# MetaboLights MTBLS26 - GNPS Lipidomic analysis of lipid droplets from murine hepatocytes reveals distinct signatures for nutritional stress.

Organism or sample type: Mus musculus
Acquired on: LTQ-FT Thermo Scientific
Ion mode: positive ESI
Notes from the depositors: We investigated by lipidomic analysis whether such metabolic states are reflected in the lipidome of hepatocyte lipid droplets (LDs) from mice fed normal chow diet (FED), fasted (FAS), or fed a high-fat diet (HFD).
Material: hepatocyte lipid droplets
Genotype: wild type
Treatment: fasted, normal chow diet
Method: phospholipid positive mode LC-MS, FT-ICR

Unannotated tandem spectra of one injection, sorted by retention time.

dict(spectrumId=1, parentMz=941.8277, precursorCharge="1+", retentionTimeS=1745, masses=[314.0909, 319.2349, 321.1818, 575.5651, 577.5331, 585.5955, 601.5487, 629.6364, 633.4171, 685.3590, 873.1820, 895.4335, 895.9427], heights=[0.028, 0.067, 0.026, 0.396, 0.473, 0.105, 1.000, 0.030, 0.091, 0.140, 0.132, 0.731, 0.211])

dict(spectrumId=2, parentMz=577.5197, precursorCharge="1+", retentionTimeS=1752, masses=[134.9695, 136.9495, 149.0301, 150.9807, 152.9688, 160.9502, 163.1864, 164.9899, 173.0032, 175.0849, 176.1578, 177.0470, 179.1626, 187.1107, 189.0343, 205.1299, 221.0444, 237.0061, 239.0677, 240.0321, 245.2743, 246.1107, 247.1154, 263.1168, 264.1863, 265.1620, 266.0858, 303.3626, 313.2222, 314.2639, 319.2468, 320.2373, 321.2869, 339.3224, 502.3876, 503.4441], heights=[0.128, 0.074, 0.158, 0.078, 0.038, 0.036, 0.101, 0.072, 0.031, 0.020, 0.031, 0.076, 0.022, 0.021, 0.028, 0.024, 0.061, 0.028, 0.323, 0.032, 0.031, 0.037, 0.289, 0.096, 0.073, 1.000, 0.023, 0.023, 0.265, 0.039, 0.108, 0.151, 0.178, 0.022, 0.047, 0.130])

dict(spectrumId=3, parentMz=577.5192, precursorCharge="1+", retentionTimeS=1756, masses=[134.9674, 136.9864, 138.9614, 149.0249, 150.9903, 152.9946, 160.9965, 163.0307, 165.0358, 173.1324, 176.0384, 177.0292, 179.2149, 189.9959, 191.1015, 221.1656, 237.2185, 239.0174, 240.1075, 245.1990, 246.1811, 247.1819, 263.1970, 264.2268, 265.1375, 297.2567, 303.2250, 311.2126, 313.2101, 314.2169, 319.2299, 320.2732, 321.2316, 502.4546, 503.4234, 521.3987], heights=[0.118, 0.060, 0.022, 0.142, 0.076, 0.022, 0.021, 0.080, 0.081, 0.021, 0.022, 0.049, 0.021, 0.026, 0.032, 0.053, 0.026, 0.288, 0.024, 0.030, 0.026, 0.272, 0.076, 0.076, 1.000, 0.041, 0.029, 0.030, 0.227, 0.041, 0.088, 0.145, 0.165, 0.056, 0.116, 0.021])

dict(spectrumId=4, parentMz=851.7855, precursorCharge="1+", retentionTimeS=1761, masses=[549.4520, 550.5124, 551.4429, 552.4551, 553.4536, 575.4802, 576.5049, 577.4529, 578.4579, 579.4796, 595.3679, 597.3568, 833.5819], heights=[0.023, 0.022, 0.338, 0.088, 0.048, 0.036, 0.122, 1.000, 0.144, 0.032, 0.038, 0.034, 0.067])

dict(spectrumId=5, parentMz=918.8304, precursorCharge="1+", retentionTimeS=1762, masses=[241.2727, 255.0909, 261.1378, 291.3636, 311.2767, 337.0517, 365.3229, 445.6705, 485.4124, 517.4974, 535.7273, 549.8539, 571.4009, 573.3992, 575.5937, 578.5454, 589.7761, 597.4288, 599.5721, 602.4055, 603.0452, 603.5970, 605.8140, 613.4103, 619.4510, 621.4453, 622.6479, 623.4611, 634.4545, 645.3254, 647.4771, 761.4546, 791.6854, 872.8406, 883.7245, 901.7368], heights=[0.021, 0.025, 0.042, 0.022, 0.123, 0.058, 0.043, 0.052, 0.041, 0.043, 0.020, 0.056, 0.105, 0.850, 0.049, 0.164, 0.041, 0.341, 0.409, 0.057, 0.040, 0.325, 0.107, 0.044, 0.605, 0.269, 0.091, 0.221, 0.030, 0.284, 0.148, 0.027, 0.069, 0.132, 0.182, 1.000])

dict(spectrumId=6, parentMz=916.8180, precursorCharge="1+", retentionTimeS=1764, masses=[263.0359, 311.2212, 337.3636, 551.5915, 571.5361, 575.4569, 576.5184, 601.5403, 603.5258, 615.5422, 616.5822, 617.5460, 619.4731, 643.7675, 646.6910, 786.4023, 882.1354, 888.7544, 898.6790, 899.7935], heights=[0.041, 0.068, 0.023, 0.030, 0.091, 0.106, 0.175, 0.412, 0.488, 0.064, 0.352, 1.000, 0.643, 0.037, 0.047, 0.050, 0.047, 0.091, 0.049, 0.981])

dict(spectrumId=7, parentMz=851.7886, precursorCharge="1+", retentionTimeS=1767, masses=[549.4765, 550.5162, 551.4572, 552.4432, 553.4592, 575.4873, 576.4962, 577.4495, 578.4352, 579.4589, 595.3422, 597.4163, 833.5473], heights=[0.021, 0.027, 0.337, 0.120, 0.046, 0.028, 0.139, 1.000, 0.219, 0.035, 0.032, 0.023, 0.065])

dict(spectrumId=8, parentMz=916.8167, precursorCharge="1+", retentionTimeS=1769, masses=[225.0000, 265.2246, 266.3166, 309.2242, 475.4114, 571.5068, 575.5341, 576.5787, 589.4178, 601.5706, 602.4410, 603.4849, 616.5010, 617.6379, 618.4724, 619.5135, 629.7719, 801.7806, 870.5959, 881.8992, 887.5020, 898.4546, 899.7104], heights=[0.026, 0.032, 0.042, 0.041, 0.033, 0.060, 0.166, 0.091, 0.035, 0.542, 0.152, 0.658, 0.185, 1.000, 0.130, 0.405, 0.034, 0.037, 0.123, 0.045, 0.031, 0.024, 0.816])

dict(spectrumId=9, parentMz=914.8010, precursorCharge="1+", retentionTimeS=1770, masses=[212.8586, 223.2235, 574.4366, 575.4600, 576.5571, 599.2906, 600.6276, 601.6103, 615.5558, 617.5886, 629.6183, 632.4199, 658.7705, 660.4060, 686.8630, 868.3234, 879.7078, 897.7345], heights=[0.027, 0.029, 0.064, 0.053, 0.155, 0.078, 0.065, 0.291, 0.663, 0.744, 0.099, 0.044, 0.034, 0.026, 0.030, 0.029, 0.073, 1.000])

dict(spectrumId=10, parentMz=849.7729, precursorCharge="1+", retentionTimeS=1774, masses=[263.1223, 549.4568, 550.4740, 551.4701, 552.5267, 575.4340, 576.4124, 577.4482, 578.4998, 603.3616, 831.5010, 832.5509], heights=[0.024, 0.181, 0.115, 0.391, 0.180, 1.000, 0.536, 0.194, 0.101, 0.029, 0.095, 0.078])

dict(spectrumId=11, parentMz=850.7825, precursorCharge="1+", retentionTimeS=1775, masses=[549.3945, 550.4500, 551.4500, 552.4557, 553.4663, 575.4344, 576.4539, 577.4424, 578.4529, 579.4659, 833.5432], heights=[0.023, 0.037, 0.321, 0.082, 0.047, 0.061, 0.201, 1.000, 0.052, 0.038, 0.064])

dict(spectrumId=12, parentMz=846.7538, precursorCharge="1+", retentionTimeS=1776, masses=[311.2674, 313.2007, 319.3582, 337.3970, 405.4593, 477.3447, 546.9175, 547.5390, 549.3693, 572.7020, 573.4177, 575.4241, 577.3599, 601.6277, 603.4020, 633.2864, 649.4332, 811.6764, 829.5682], heights=[0.030, 0.071, 0.026, 0.027, 0.024, 0.023, 0.049, 0.318, 0.602, 0.029, 1.000, 0.916, 0.173, 0.261, 0.036, 0.021, 0.040, 0.110, 0.838])

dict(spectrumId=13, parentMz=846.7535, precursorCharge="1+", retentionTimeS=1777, masses=[263.2849, 547.3511, 549.5234, 551.5549, 573.4286, 574.3127, 575.4299, 577.5770, 601.4217, 603.8542, 619.1835, 811.4977, 829.5783], heights=[0.022, 0.124, 0.491, 0.024, 1.000, 0.032, 0.741, 0.124, 0.272, 0.023, 0.023, 0.126, 0.584])

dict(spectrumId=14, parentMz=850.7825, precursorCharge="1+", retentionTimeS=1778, masses=[550.4227, 551.4435, 552.4568, 553.4221, 575.4909, 576.4123, 577.4391, 578.4868, 579.4220, 833.5179], heights=[0.024, 0.298, 0.060, 0.058, 0.055, 0.165, 1.000, 0.030, 0.034, 0.058])

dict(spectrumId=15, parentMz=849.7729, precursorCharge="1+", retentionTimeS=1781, masses=[547.3669, 549.4811, 550.4256, 551.4569, 552.4637, 569.4338, 574.8120, 575.4565, 576.4673, 577.4994, 578.4994, 595.4797, 621.5472, 832.5738], heights=[0.038, 0.118, 0.106, 0.190, 0.287, 0.031, 0.020, 0.430, 1.000, 0.086, 0.132, 0.034, 0.037, 0.128])

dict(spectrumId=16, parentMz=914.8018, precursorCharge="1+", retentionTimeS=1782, masses=[301.1818, 339.3097, 574.4880, 576.4595, 591.6863, 592.5013, 599.4468, 600.7273, 601.4634, 603.3156, 613.5540, 615.5148, 617.5508, 634.4545, 641.5984, 648.0000, 657.9575, 731.6870, 854.8612, 868.4047, 879.7333, 897.8270], heights=[0.022, 0.044, 0.065, 0.069, 0.052, 0.039, 0.161, 0.027, 0.869, 0.039, 0.074, 0.470, 0.666, 0.020, 0.065, 0.024, 0.057, 0.053, 0.048, 0.046, 0.134, 1.000])

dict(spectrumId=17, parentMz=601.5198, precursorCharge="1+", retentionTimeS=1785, masses=[144.9570, 146.9980, 149.0189, 151.0467, 161.0128, 163.0089, 165.0056, 171.0783, 173.0265, 175.0296, 177.0530, 189.0858, 191.0593, 199.0846, 203.0245, 221.0499, 235.0825, 245.1684, 247.1500, 249.0464, 263.1333, 264.2362, 265.2078, 283.1836, 301.2090, 317.3332, 319.1886, 320.1635, 321.3141, 335.2505, 337.2141, 339.1792, 509.4135, 527.4689, 545.4128, 583.3694], heights=[0.111, 0.124, 0.223, 0.074, 0.195, 0.215, 0.061, 0.083, 0.096, 0.219, 0.148, 0.135, 0.098, 0.101, 0.070, 0.070, 0.091, 0.363, 0.179, 0.115, 0.758, 0.062, 0.836, 0.066, 0.136, 0.058, 1.000, 0.143, 0.212, 0.073, 0.234, 0.372, 0.136, 0.409, 0.232, 0.071])

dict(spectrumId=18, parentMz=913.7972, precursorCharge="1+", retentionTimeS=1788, masses=[311.1255, 504.4546, 537.4545, 545.2728, 549.9091, 556.4545, 571.6835, 573.6363, 589.4974, 599.3633, 600.5455, 602.5455, 603.3636, 615.5065, 616.7273, 618.5900, 631.5455, 652.6364, 655.8068, 657.5043, 728.7808, 764.8651, 854.9474, 867.8099, 894.4954, 896.2957, 896.9011], heights=[0.119, 0.065, 0.060, 0.064, 0.047, 0.065, 0.197, 0.184, 0.119, 0.368, 0.051, 0.054, 0.049, 0.108, 0.062, 0.128, 0.047, 0.046, 0.324, 0.143, 0.115, 0.108, 0.110, 0.254, 0.182, 0.395, 1.000])

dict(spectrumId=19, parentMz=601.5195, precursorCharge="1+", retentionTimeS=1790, masses=[144.9452, 147.0708, 149.0910, 153.0679, 156.9695, 159.1570, 161.0155, 163.0157, 164.9842, 171.0386, 173.0339, 175.0332, 177.0518, 187.1055, 189.0840, 191.1397, 199.1650, 203.2067, 235.2430, 245.0901, 247.1381, 249.0613, 263.1286, 264.1892, 265.1604, 301.1722, 319.1963, 320.2143, 321.2286, 323.1975, 337.2379, 339.2115, 509.4619, 527.4692, 545.3770, 583.3419], heights=[0.070, 0.087, 0.176, 0.051, 0.055, 0.093, 0.144, 0.207, 0.065, 0.059, 0.068, 0.134, 0.106, 0.053, 0.139, 0.092, 0.078, 0.069, 0.057, 0.315, 0.208, 0.077, 0.743, 0.075, 0.774, 0.117, 1.000, 0.112, 0.171, 0.060, 0.206, 0.394, 0.145, 0.385, 0.170, 0.059])

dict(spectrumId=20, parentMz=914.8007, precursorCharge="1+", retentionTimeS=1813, masses=[304.3191, 355.4073, 381.1292, 477.4044, 576.9512, 586.7702, 599.4764, 601.5618, 602.3600, 603.5710, 605.6929, 615.5109, 616.4120, 617.5724, 630.5850, 631.5071, 652.8542, 658.4059, 743.7811, 856.9539, 880.0173, 886.7311, 897.5066], heights=[0.027, 0.034, 0.038, 0.027, 0.029, 0.092, 0.088, 0.533, 0.051, 0.087, 0.035, 0.793, 0.032, 0.518, 0.053, 0.037, 0.036, 0.030, 0.075, 0.038, 0.063, 0.065, 1.000])

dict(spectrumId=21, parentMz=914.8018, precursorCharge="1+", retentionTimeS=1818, masses=[243.3077, 301.2727, 574.4501, 587.6640, 599.6375, 601.4597, 615.5419, 617.5988, 631.7952, 645.3323, 657.5047, 783.4914, 846.8182, 886.5560, 895.7721, 896.6091, 897.6681], heights=[0.055, 0.021, 0.073, 0.153, 0.092, 0.955, 0.723, 0.713, 0.235, 0.051, 0.037, 0.053, 0.020, 0.108, 0.048, 0.117, 1.000])

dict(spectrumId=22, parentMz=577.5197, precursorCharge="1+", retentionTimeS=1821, masses=[134.9908, 136.9872, 148.9802, 151.0124, 153.0872, 161.1244, 162.9953, 164.0141, 164.9999, 173.0488, 177.0614, 179.0935, 189.0864, 191.0652, 205.1030, 221.0531, 237.1298, 238.2608, 239.0606, 240.1941, 245.1382, 246.1982, 247.1406, 263.1136, 264.1606, 265.1634, 297.2089, 313.2174, 314.2075, 319.1878, 320.2161, 321.2256, 339.2375, 502.3586, 503.4305, 521.4953], heights=[0.152, 0.054, 0.142, 0.099, 0.029, 0.033, 0.084, 0.028, 0.072, 0.028, 0.058, 0.030, 0.028, 0.038, 0.027, 0.049, 0.064, 0.034, 0.323, 0.043, 0.041, 0.033, 0.308, 0.089, 0.095, 1.000, 0.053, 0.260, 0.071, 0.121, 0.149, 0.151, 0.026, 0.048, 0.170, 0.029])

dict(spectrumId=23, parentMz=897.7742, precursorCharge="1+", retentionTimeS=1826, masses=[549.5128, 575.4681, 576.4847, 597.4515, 598.5125, 599.5110, 600.3950, 601.6474, 602.4730, 623.5190, 624.5767, 862.7936, 879.5660, 880.5911], heights=[0.028, 0.083, 0.135, 0.084, 0.063, 0.190, 0.256, 0.028, 0.082, 0.025, 0.046, 0.045, 0.112, 1.000])

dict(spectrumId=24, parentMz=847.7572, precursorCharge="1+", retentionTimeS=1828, masses=[313.2397, 314.3480, 547.3813, 548.3805, 549.3793, 550.4608, 551.4390, 552.4747, 573.4776, 574.3990, 575.4799, 576.4366, 577.5636, 578.4479, 601.5127, 602.4525, 603.5676, 678.6386, 811.7776, 812.6366, 829.4539, 830.5437], heights=[0.032, 0.047, 0.136, 0.178, 0.233, 0.460, 0.033, 0.048, 0.551, 1.000, 0.362, 0.685, 0.060, 0.063, 0.156, 0.219, 0.025, 0.022, 0.023, 0.101, 0.102, 0.790])

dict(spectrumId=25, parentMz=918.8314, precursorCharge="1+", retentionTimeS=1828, masses=[283.3202, 441.2727, 503.2727, 529.5455, 547.8616, 551.4161, 561.4545, 566.3105, 573.5018, 575.5455, 589.4138, 590.6364, 591.4540, 599.6251, 602.6364, 603.4237, 604.5430, 605.6829, 616.6364, 617.3636, 618.5898, 619.7228, 620.5165, 621.4472, 622.5888, 623.2722, 623.7759, 629.6151, 633.3593, 645.6370, 647.7676, 649.7783, 872.4546, 883.8182, 901.5430], heights=[0.072, 0.022, 0.023, 0.024, 0.066, 0.059, 0.023, 0.072, 0.706, 0.023, 0.067, 0.026, 0.090, 0.114, 0.029, 0.302, 0.092, 0.047, 0.025, 0.023, 0.156, 0.448, 0.164, 0.274, 0.045, 0.092, 0.072, 0.164, 0.075, 0.183, 0.057, 0.055, 0.023, 0.023, 1.000])

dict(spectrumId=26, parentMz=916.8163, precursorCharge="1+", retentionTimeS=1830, masses=[339.4064, 571.4939, 576.5316, 577.7273, 578.7208, 584.9004, 587.5869, 589.4641, 601.4159, 602.5529, 603.6324, 615.6239, 616.6360, 617.5487, 619.5016, 635.1282, 643.5920, 870.6901, 897.7682, 898.7374, 899.7021], heights=[0.035, 0.082, 0.181, 0.022, 0.070, 0.078, 0.047, 0.061, 0.682, 0.094, 0.395, 0.105, 0.055, 1.000, 0.405, 0.045, 0.037, 0.121, 0.032, 0.146, 0.765])

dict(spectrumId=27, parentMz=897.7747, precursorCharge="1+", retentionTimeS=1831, masses=[295.2371, 321.3176, 401.1020, 519.2815, 577.5848, 578.6157, 599.7789, 600.7111, 615.0372, 646.7225, 862.9091, 879.8677, 880.7582], heights=[0.048, 0.079, 0.160, 0.143, 0.074, 0.277, 0.080, 0.232, 0.050, 0.156, 0.021, 0.080, 1.000])

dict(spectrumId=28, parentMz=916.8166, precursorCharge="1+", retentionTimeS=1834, masses=[283.0000, 347.3636, 383.7313, 569.6364, 573.5455, 575.5885, 577.7753, 597.6364, 601.5732, 602.6364, 603.6157, 616.1453, 617.0000, 617.6229, 619.2281, 619.7639, 632.6364, 633.6364, 645.7256, 677.4546, 870.1791, 870.7341, 882.1875, 897.6364, 899.6370], heights=[0.022, 0.026, 0.110, 0.020, 0.020, 0.080, 0.058, 0.020, 0.993, 0.023, 0.419, 0.043, 0.026, 0.971, 0.463, 0.121, 0.022, 0.025, 0.115, 0.020, 0.142, 0.105, 0.089, 0.023, 1.000])

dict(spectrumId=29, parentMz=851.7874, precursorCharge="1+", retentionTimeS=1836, masses=[549.4233, 551.4280, 552.4446, 553.4669, 571.3833, 575.5220, 576.4832, 577.4393, 578.4556, 579.4935, 595.3790, 597.4106, 833.5482], heights=[0.028, 0.356, 0.109, 0.051, 0.021, 0.036, 0.128, 1.000, 0.186, 0.040, 0.049, 0.030, 0.070])

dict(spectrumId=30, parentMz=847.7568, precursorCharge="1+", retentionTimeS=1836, masses=[313.2684, 314.2597, 547.4788, 548.4373, 549.4954, 550.4208, 552.6592, 573.4233, 574.4163, 575.5057, 576.4601, 577.5408, 578.5762, 601.4789, 602.5070, 746.6736, 812.5923, 829.4535, 830.5283], heights=[0.023, 0.026, 0.162, 0.227, 0.261, 0.465, 0.038, 0.466, 1.000, 0.454, 0.726, 0.028, 0.089, 0.106, 0.250, 0.021, 0.146, 0.021, 0.961])
